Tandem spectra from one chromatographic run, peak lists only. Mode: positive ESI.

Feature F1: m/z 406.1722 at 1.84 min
masses = [110.0711, 116.0878, 150.1277, 159.0495, 183.0315, 183.1108, 184.1494, 201.1154, 211.1030, 228.1144, 239.1416, 240.1102, 271.1495, 277.0673, 278.1331, 292.1260, 328.2186, 353.9566, 368.1598, 394.3756, 399.9206, 404.1949]
heights = [27, 43, 28, 30, 11, 100, 41, 20, 30, 5, 13, 22, 26, 25, 23, 49, 23, 6, 25, 12, 26, 21]

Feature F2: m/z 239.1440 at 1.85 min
masses = [89.0584, 133.0855, 151.0975, 154.9911, 177.1065, 195.1140, 196.1296, 215.0251, 220.0814, 222.1040, 222.1556, 223.1181, 227.8776]
heights = [22, 100, 13, 12, 21, 15, 13, 7, 12, 8, 12, 9, 13]

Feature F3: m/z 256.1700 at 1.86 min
masses = [89.0594, 116.0677, 133.0848, 134.0925, 140.9821, 165.0870, 175.1039, 177.1092, 195.9071, 200.9615, 215.0236, 219.2128, 231.9390, 239.1474, 239.2018, 239.9827, 240.1481]
heights = [9, 2, 11, 3, 2, 3, 3, 3, 2, 2, 2, 2, 3, 100, 3, 1, 14]

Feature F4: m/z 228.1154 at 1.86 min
masses = [116.0668, 118.0795, 228.1186]
heights = [14, 23, 100]

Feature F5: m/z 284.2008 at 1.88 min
masses = [103.0431, 129.0985, 133.0858, 177.1103, 191.1649, 221.1031, 228.1263, 239.0830, 239.1470, 240.1511, 247.2416, 255.1667, 265.2503, 267.1086]
heights = [3, 3, 5, 2, 2, 3, 5, 1, 100, 11, 2, 2, 2, 3]

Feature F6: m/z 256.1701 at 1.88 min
masses = [101.0595, 147.0504, 163.0367, 177.1124, 239.0539, 239.1548, 239.1916]
heights = [15, 5, 4, 11, 14, 100, 9]

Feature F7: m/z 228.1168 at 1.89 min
masses = [136.0680, 151.0850, 211.9836, 228.1172]
heights = [11, 11, 9, 100]

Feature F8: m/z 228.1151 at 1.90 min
masses = [86.0940, 170.0783, 186.9552, 205.9687, 210.1042, 211.0235]
heights = [61, 86, 48, 32, 100, 55]

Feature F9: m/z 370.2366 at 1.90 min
masses = [129.0535, 136.1284, 176.1289, 187.0872, 202.1119, 217.1162, 218.1417, 220.1428, 244.0972, 257.1388, 264.1805, 273.0625, 293.8445, 311.2357, 311.2612, 315.1896, 321.1613, 323.2309, 342.9403, 351.1917, 368.1971]
heights = [53, 39, 98, 30, 63, 33, 34, 67, 26, 21, 100, 40, 57, 32, 39, 43, 30, 57, 28, 41, 25]

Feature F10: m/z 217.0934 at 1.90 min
masses = [144.0746, 144.1114, 146.0574, 157.0892]
heights = [100, 44, 60, 50]

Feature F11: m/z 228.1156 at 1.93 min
masses = [168.0104, 186.9640, 206.0626, 228.1178]
heights = [21, 17, 21, 100]

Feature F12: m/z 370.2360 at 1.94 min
masses = [132.1024, 138.0955, 160.0774, 173.0886, 198.0497, 220.1557, 257.1481, 274.9655, 302.1593, 308.2010, 324.0000, 324.1958, 325.1523, 327.0772, 334.1922, 343.1918, 356.2453, 362.6723, 368.2497]
heights = [65, 56, 50, 64, 68, 100, 52, 42, 43, 43, 44, 35, 30, 29, 36, 94, 53, 82, 53]

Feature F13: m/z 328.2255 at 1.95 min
masses = [133.0843, 133.1229, 140.8652, 170.0923, 177.1129, 215.1352, 221.1394, 231.0731, 247.1165, 283.1742, 283.2081, 284.0976, 284.1779, 285.2798, 310.1855, 311.1435, 321.1592, 326.2173, 328.2297]
heights = [28, 7, 6, 17, 7, 17, 21, 15, 27, 79, 23, 11, 33, 21, 15, 15, 21, 13, 100]

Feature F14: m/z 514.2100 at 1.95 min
masses = [102.0568, 111.0739, 121.0406, 136.0820, 148.0624, 149.0609, 176.0759, 183.1122, 189.0875, 195.0877, 211.1073, 212.1034, 218.1030, 235.0939, 235.1210, 236.1044, 249.0970, 252.9151, 259.0809, 267.1079, 282.1058, 282.1362, 310.1229, 335.1718, 359.1688, 409.1711, 422.2267, 422.6845, 478.6998, 490.2422, 496.2122, 496.7084, 497.7156, 505.2153, 508.2527, 509.2782]
heights = [24, 12, 15, 12, 81, 13, 13, 39, 12, 12, 26, 14, 12, 100, 23, 13, 11, 12, 12, 27, 13, 15, 14, 12, 17, 24, 13, 14, 17, 21, 15, 16, 13, 27, 22, 12]

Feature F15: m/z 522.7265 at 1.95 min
masses = [155.9736, 191.0707, 194.0915, 216.1291, 223.1170, 235.0741, 235.0959, 239.1134, 240.1322, 255.1080, 272.1576, 298.1487, 310.1592, 365.1187, 385.1275, 394.1036, 400.6575, 411.0987, 433.0037, 441.6900, 480.2123, 483.2203, 485.8416, 487.2186, 497.1485, 505.2241, 505.7019, 507.1954, 514.7408, 520.2053]
heights = [28, 33, 41, 44, 44, 48, 37, 85, 34, 51, 30, 56, 38, 35, 28, 32, 33, 28, 35, 38, 30, 46, 39, 52, 36, 100, 39, 43, 61, 38]

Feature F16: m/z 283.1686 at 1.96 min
masses = [89.0623, 133.0880, 171.1175, 173.0808, 177.1118, 239.1414, 262.0150, 266.1637, 268.1759, 283.1715]
heights = [30, 34, 19, 8, 17, 5, 17, 44, 10, 100]

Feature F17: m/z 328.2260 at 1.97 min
masses = [89.0588, 116.0572, 129.0885, 133.0890, 167.1765, 174.9908, 177.1116, 195.1193, 214.1067, 218.8914, 247.1244, 253.1704, 259.2500, 265.0932, 274.0650, 274.9847, 275.9673, 281.3024, 283.1751, 284.1747, 284.8349, 292.1724, 320.1809, 321.1651, 326.1880]
heights = [4, 3, 3, 3, 2, 3, 6, 2, 3, 2, 2, 3, 3, 2, 1, 1, 1, 3, 100, 23, 1, 2, 2, 3, 3]

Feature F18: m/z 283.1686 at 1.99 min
masses = [80.9459, 87.0472, 89.0610, 116.0683, 133.0878, 137.1307, 168.1887, 177.1113, 195.1134, 226.1447, 239.1561, 247.0580, 261.2378, 264.1546, 265.2102]
heights = [8, 13, 24, 14, 100, 13, 15, 39, 10, 9, 13, 10, 11, 7, 9]

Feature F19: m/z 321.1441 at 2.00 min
masses = [156.0848, 172.0915, 215.0619, 219.0592, 259.2422, 280.1710, 286.0794, 303.1440, 304.1449, 305.1447, 309.0231, 319.1371]
heights = [13, 10, 8, 4, 9, 4, 9, 100, 38, 8, 2, 59]

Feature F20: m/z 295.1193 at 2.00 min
masses = [84.0435, 102.0503, 103.0395, 120.0576, 120.0764, 120.0930, 130.0545, 132.1071, 136.0710, 166.0886, 167.0875, 169.0796, 186.0899, 224.0497, 227.1024, 240.1279, 251.1568, 277.1154, 278.0974, 279.1059]
heights = [51, 41, 45, 57, 42, 38, 60, 66, 100, 78, 71, 45, 44, 31, 36, 32, 56, 31, 37, 51]

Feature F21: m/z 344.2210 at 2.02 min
masses = [175.0987, 176.9328, 191.0906, 201.1203, 211.0805, 213.0824, 227.0767, 227.2010, 228.1489, 235.0534, 245.1403, 261.1325, 263.1479, 263.9710, 264.9557, 268.1379, 270.1429, 270.1858, 280.1561, 281.1593, 297.1583, 298.1590, 342.1891, 342.2067]
heights = [11, 4, 11, 13, 10, 13, 4, 20, 16, 16, 7, 16, 100, 13, 9, 11, 9, 10, 13, 20, 33, 14, 14, 14]

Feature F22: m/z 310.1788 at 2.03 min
masses = [119.0814, 136.0652, 160.0936, 175.1286, 203.1152, 204.1205, 210.1262, 239.1493, 241.1901, 247.2385, 248.1527, 249.1525, 254.8675, 277.1600, 282.1896, 291.1350, 292.3643, 293.1824, 305.0029, 310.1828]
heights = [22, 23, 43, 20, 14, 40, 5, 35, 17, 18, 85, 21, 13, 6, 52, 13, 7, 12, 17, 100]

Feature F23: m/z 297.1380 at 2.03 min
masses = [89.0548, 109.1071, 147.0614, 147.8851, 175.0928, 175.1194, 187.1721, 204.1379, 249.0888, 257.2599, 262.1069, 263.1523, 279.1403, 281.1069, 281.1265, 283.1788, 295.1460, 295.1635, 297.1394]
heights = [14, 14, 12, 12, 11, 13, 18, 11, 10, 14, 21, 15, 8, 14, 18, 24, 24, 21, 100]

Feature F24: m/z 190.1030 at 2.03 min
masses = [118.0882, 131.9227, 144.1038, 145.0663, 145.1109, 162.0550, 167.9770, 172.0935]
heights = [19, 2, 100, 6, 22, 8, 14, 12]

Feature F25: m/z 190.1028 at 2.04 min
masses = [118.0891, 119.8946, 143.9864, 144.1010, 145.1059, 172.0742, 172.0977, 173.0412, 173.0966, 190.1053]
heights = [5, 2, 6, 100, 8, 5, 21, 4, 6, 44]

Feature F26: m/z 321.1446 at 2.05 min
masses = [187.1099, 188.0889, 194.8256, 197.1019, 252.1331, 258.2272, 261.1315, 267.0748, 274.1041, 277.7253, 281.0642, 301.0548, 303.1471, 304.9320, 306.1977, 319.1377]
heights = [22, 5, 7, 21, 13, 15, 37, 29, 12, 8, 23, 19, 100, 6, 21, 97]

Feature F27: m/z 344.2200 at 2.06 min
masses = [133.0931, 155.0779, 226.1066, 231.8718, 263.1487, 265.1572, 279.0968, 279.1452, 283.9113, 294.1171, 297.1750, 300.1091, 308.9959, 318.1466, 326.1714, 326.2158, 342.2116, 342.2451]
heights = [11, 15, 26, 30, 100, 28, 14, 15, 21, 25, 38, 18, 22, 5, 23, 22, 47, 18]

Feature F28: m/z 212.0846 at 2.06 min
masses = [113.0200, 121.0272, 125.9899, 172.9629, 195.1257]
heights = [47, 100, 48, 50, 42]

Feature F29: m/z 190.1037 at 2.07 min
masses = [87.9138, 116.0476, 144.1026, 167.9757, 172.0427, 172.0938, 173.0959, 190.1049]
heights = [35, 8, 100, 8, 8, 26, 13, 32]

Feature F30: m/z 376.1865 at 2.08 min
masses = [130.0697, 173.0862, 187.1030, 199.1833, 212.0950, 263.1399, 276.9929, 304.1776, 320.9910, 332.1700, 351.8461, 357.2277, 358.2207, 365.2141, 365.6867, 373.2312, 374.0511, 374.1890, 376.1906]
heights = [7, 7, 4, 5, 6, 5, 6, 6, 5, 6, 12, 5, 4, 11, 6, 4, 6, 15, 100]

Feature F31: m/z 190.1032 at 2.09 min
masses = [110.9977, 123.0591, 130.1232, 144.1016, 145.1030, 167.9787, 172.0388, 172.0979, 173.0967]
heights = [3, 3, 5, 100, 6, 9, 6, 16, 6]

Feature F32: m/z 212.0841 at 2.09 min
masses = [121.0284, 173.9994, 195.0661]
heights = [100, 51, 40]

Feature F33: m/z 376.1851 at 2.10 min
masses = [107.0627, 118.0845, 136.0795, 144.1052, 155.0832, 185.0730, 186.1259, 217.1062, 235.0676, 263.1448, 270.1399, 286.0257, 288.1784, 320.1747, 328.0818, 332.1655, 340.1385, 357.2062, 358.2062, 374.1283]
heights = [27, 10, 41, 29, 30, 14, 41, 31, 33, 28, 24, 32, 10, 17, 32, 27, 24, 100, 24, 29]

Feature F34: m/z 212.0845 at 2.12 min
masses = [93.0330, 121.0274, 175.0578, 193.0866, 195.9611]
heights = [13, 100, 9, 12, 15]

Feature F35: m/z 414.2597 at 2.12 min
masses = [136.0806, 146.0667, 156.0777, 162.0325, 175.1139, 176.1270, 187.0885, 190.1105, 220.1494, 225.0677, 227.0657, 228.1113, 228.1753, 231.1226, 231.1664, 264.1835, 266.1952, 268.0407, 268.1546, 281.0824, 281.1045, 289.2077, 308.2031, 310.1887, 348.0170, 353.1654, 354.2317, 367.1364, 369.2048, 373.1499, 375.7011, 376.0921, 399.1795, 411.8879, 412.0876, 412.1873]
heights = [30, 37, 30, 21, 28, 48, 27, 14, 77, 24, 17, 55, 25, 15, 26, 100, 22, 17, 22, 25, 40, 19, 25, 32, 24, 27, 29, 18, 26, 34, 32, 35, 33, 18, 38, 14]

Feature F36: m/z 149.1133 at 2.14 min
masses = [91.0551, 117.0937, 119.0682, 130.0072, 131.1019, 131.1235]
heights = [100, 36, 18, 22, 30, 29]

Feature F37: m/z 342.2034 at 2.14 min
masses = [195.1700, 216.1369, 277.1639, 277.9983, 297.1509, 298.1452, 298.6729, 304.1093, 307.1738, 319.0594, 324.2157, 324.2432, 327.1851, 328.1139, 339.9457, 340.1579, 340.1992]
heights = [14, 18, 16, 15, 100, 21, 4, 12, 14, 17, 16, 20, 33, 13, 13, 7, 26]

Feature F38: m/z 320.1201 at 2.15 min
masses = [118.0432, 136.0743, 159.0911, 171.0975, 171.1457, 226.1119, 255.2175, 261.1328, 274.1204, 278.0349, 280.0047, 294.1832, 303.1410, 316.1032]
heights = [22, 23, 17, 100, 24, 15, 24, 26, 19, 23, 12, 21, 38, 12]

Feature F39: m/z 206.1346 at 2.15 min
masses = [76.0726, 87.0811, 102.0512, 144.0993, 167.0313, 178.9999, 186.9518, 188.0681, 188.1275, 189.1322]
heights = [100, 16, 40, 42, 83, 38, 47, 39, 96, 63]

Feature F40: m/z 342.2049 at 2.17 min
masses = [103.0352, 103.9312, 133.0884, 157.1301, 162.0641, 163.0757, 165.0922, 175.0951, 235.1103, 242.0606, 251.1497, 279.1377, 289.1654, 297.1538, 298.1627, 300.3004, 322.1729, 324.2075]
heights = [3, 2, 9, 6, 8, 4, 4, 4, 8, 5, 5, 4, 3, 100, 7, 3, 4, 8]

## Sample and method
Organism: Homo sapiens
Acquired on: maXis
Preparation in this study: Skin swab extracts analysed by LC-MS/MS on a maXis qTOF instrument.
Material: skin swab extract
Project: skin swabs
